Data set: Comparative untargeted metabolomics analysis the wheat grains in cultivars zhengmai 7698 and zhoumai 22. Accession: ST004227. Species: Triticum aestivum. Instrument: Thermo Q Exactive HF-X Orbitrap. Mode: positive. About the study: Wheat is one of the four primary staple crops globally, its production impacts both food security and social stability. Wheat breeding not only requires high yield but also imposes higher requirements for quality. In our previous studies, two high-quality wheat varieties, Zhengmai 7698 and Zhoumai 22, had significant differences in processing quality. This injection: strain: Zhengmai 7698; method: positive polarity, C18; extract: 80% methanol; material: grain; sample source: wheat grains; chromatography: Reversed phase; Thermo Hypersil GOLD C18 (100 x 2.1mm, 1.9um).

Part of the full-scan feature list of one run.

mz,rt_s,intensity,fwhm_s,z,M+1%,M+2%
303.2319,359,5.2e6,32,1,22,-
456.3473,359,4.8e6,9,1,33,-
467.3001,359,4.7e6,9,1,30,-
295.1882,359,3.8e6,15,-,-,-
541.2983,360,1.6e7,27,1,32,-
461.1783,360,3.7e6,7,-,-,-
689.3719,360,9.7e6,11,1,38,-
305.1725,360,9.0e6,10,1,18,-
265.1799,360,4.5e6,5,-,-,-
265.0355,360,3.6e6,8,-,-,-
687.3563,361,9.4e6,11,1,39,-
136.0216,361,6.2e6,5,-,-,-
293.1725,361,4.0e6,34,-,-,-
241.0295,361,3.8e6,4,-,-,-
477.2097,361,3.8e6,8,-,-,-
123.1170,361,3.6e6,32,-,-,-
191.1043,361,1.0e7,4,-,-,-
225.1098,361,6.5e6,5,-,-,-
183.1355,361,4.6e6,4,-,-,-
273.1462,361,3.8e6,7,-,-,-
347.2307,361,3.3e6,4,-,-,-
275.1618,362,9.6e6,11,1,17,-
369.2250,362,9.0e6,8,1,20,-
327.2143,362,3.5e6,11,-,-,-
615.3351,363,2.6e7,6,1,35,7
337.2372,363,5.0e6,42,1,25,-
365.2303,363,4.0e6,27,-,-,-
557.3294,363,3.5e6,7,-,-,-
251.0891,363,3.3e6,5,-,-,-
313.2350,363,3.3e6,8,-,-,-
331.1152,363,2.4e7,4,1,19,-
613.3194,363,1.6e7,6,1,30,-
331.0815,363,3.8e6,4,-,-,-
417.2240,363,3.3e6,26,-,-,-
325.1047,364,1.5e7,4,1,17,-
281.1725,364,1.1e7,14,1,15,-
369.1308,364,5.8e6,4,1,24,-
207.1356,364,5.8e6,7,-,-,-
393.1886,364,4.5e6,5,-,-,-
627.2987,364,4.4e6,18,-,-,-
